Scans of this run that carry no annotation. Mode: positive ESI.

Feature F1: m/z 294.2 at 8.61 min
73.6, 16.6; 83.0, 5.5; 87.4, 6.5; 89.9, 3.1; 196.5, 3.8; 196.5, 10.4; 196.6, 32.3; 196.7, 10.5; 202.0, 57.4; 221.3, 100.0; 294.3, 48.0

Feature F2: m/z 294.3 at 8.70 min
73.6, 14.1; 83.0, 6.2; 87.4, 5.7; 87.4, 5.0; 196.5, 9.4; 196.6, 33.7; 196.7, 10.8; 201.9, 15.1; 202.0, 57.7; 221.3, 100.0; 294.3, 44.4

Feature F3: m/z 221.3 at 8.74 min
73.6, 16.9; 73.6, 3.3; 83.0, 5.8; 87.4, 3.7; 87.4, 7.6; 87.4, 4.7; 183.4, 3.2; 183.5, 3.1; 196.5, 12.2; 196.6, 7.5; 196.6, 33.6; 196.7, 6.2; 196.7, 10.3; 201.9, 16.1; 202.0, 56.2; 202.1, 14.9; 221.3, 3.3; 221.3, 100.0

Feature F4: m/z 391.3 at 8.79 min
149.0, 10.5; 183.4, 3.6; 183.5, 3.6; 196.5, 9.3; 196.6, 8.6; 196.6, 32.2; 196.7, 10.9; 196.7, 4.0; 201.9, 13.9; 202.0, 56.1; 202.1, 16.4; 221.3, 5.0; 221.3, 100.0; 221.3, 4.5; 294.3, 37.2; 332.0, 18.4; 359.0, 3.4; 363.8, 3.4

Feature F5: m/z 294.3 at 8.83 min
73.6, 5.4; 73.6, 14.6; 83.0, 5.5; 87.4, 3.6; 87.4, 6.9; 87.4, 3.8; 183.5, 3.6; 196.5, 9.5; 196.6, 9.3; 196.6, 31.6; 196.6, 4.2; 196.7, 7.3; 196.7, 10.4; 201.9, 16.1; 202.0, 57.5; 202.1, 16.1; 221.3, 100.0; 294.3, 44.1

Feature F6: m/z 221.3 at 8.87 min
54.0, 2.4; 73.6, 13.4; 83.0, 6.1; 87.4, 7.2; 134.9, 2.2; 182.8, 2.9; 183.5, 3.7; 196.5, 8.9; 196.6, 32.0; 196.7, 10.8; 202.0, 55.4; 221.3, 100.0

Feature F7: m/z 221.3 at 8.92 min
73.6, 10.2; 83.0, 4.8; 87.4, 5.5; 144.1, 2.4; 152.1, 2.6; 154.8, 2.3; 160.2, 2.4; 183.5, 2.8; 196.0, 2.3; 196.5, 10.1; 196.6, 32.0; 196.7, 11.0; 202.0, 56.6; 204.1, 2.4; 221.3, 100.0

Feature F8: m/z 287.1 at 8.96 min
73.6, 12.0; 83.0, 6.1; 87.4, 6.6; 87.4, 4.0; 159.1, 13.3; 188.1, 4.8; 196.5, 10.9; 196.6, 6.5; 196.6, 4.2; 196.6, 31.3; 196.7, 5.0; 196.7, 10.9; 201.9, 16.6; 202.0, 58.9; 202.1, 14.6; 205.1, 4.1; 221.3, 100.0; 241.1, 12.0

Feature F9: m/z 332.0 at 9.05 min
87.4, 7.1; 87.4, 3.5; 183.5, 3.2; 196.5, 11.7; 196.6, 8.9; 196.6, 31.9; 196.7, 3.4; 196.7, 11.4; 201.9, 15.3; 202.0, 55.0; 202.1, 15.6; 221.3, 100.0; 294.2, 4.2; 294.3, 48.4; 294.4, 3.6; 332.0, 19.0

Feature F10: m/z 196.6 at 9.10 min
55.3, 53.0; 59.0, 8.2; 71.8, 9.5; 73.6, 35.4; 73.6, 20.3; 73.6, 19.8; 74.3, 8.7; 83.0, 17.0; 87.4, 24.3; 87.4, 9.8; 183.5, 10.3; 196.5, 10.3; 196.5, 25.6; 196.6, 23.7; 196.6, 100.0; 196.6, 10.6; 196.7, 16.4; 196.7, 32.6

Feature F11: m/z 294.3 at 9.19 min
73.6, 13.5; 83.0, 5.7; 87.4, 5.1; 87.4, 3.4; 196.5, 10.7; 196.6, 31.4; 196.7, 9.9; 202.0, 57.6; 221.3, 100.0; 294.2, 46.7

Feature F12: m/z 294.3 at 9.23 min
73.6, 5.6; 73.6, 13.0; 83.0, 5.0; 87.4, 6.6; 196.5, 9.6; 196.6, 8.5; 196.6, 31.5; 196.7, 5.5; 196.7, 11.0; 201.9, 15.4; 202.0, 56.4; 202.0, 5.0; 202.1, 17.7; 221.3, 100.0; 221.4, 3.4; 294.3, 46.6; 294.3, 4.0

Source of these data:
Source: Actinomycetes
Study: T ISH SEVEN STRAIN MODELLING
Repository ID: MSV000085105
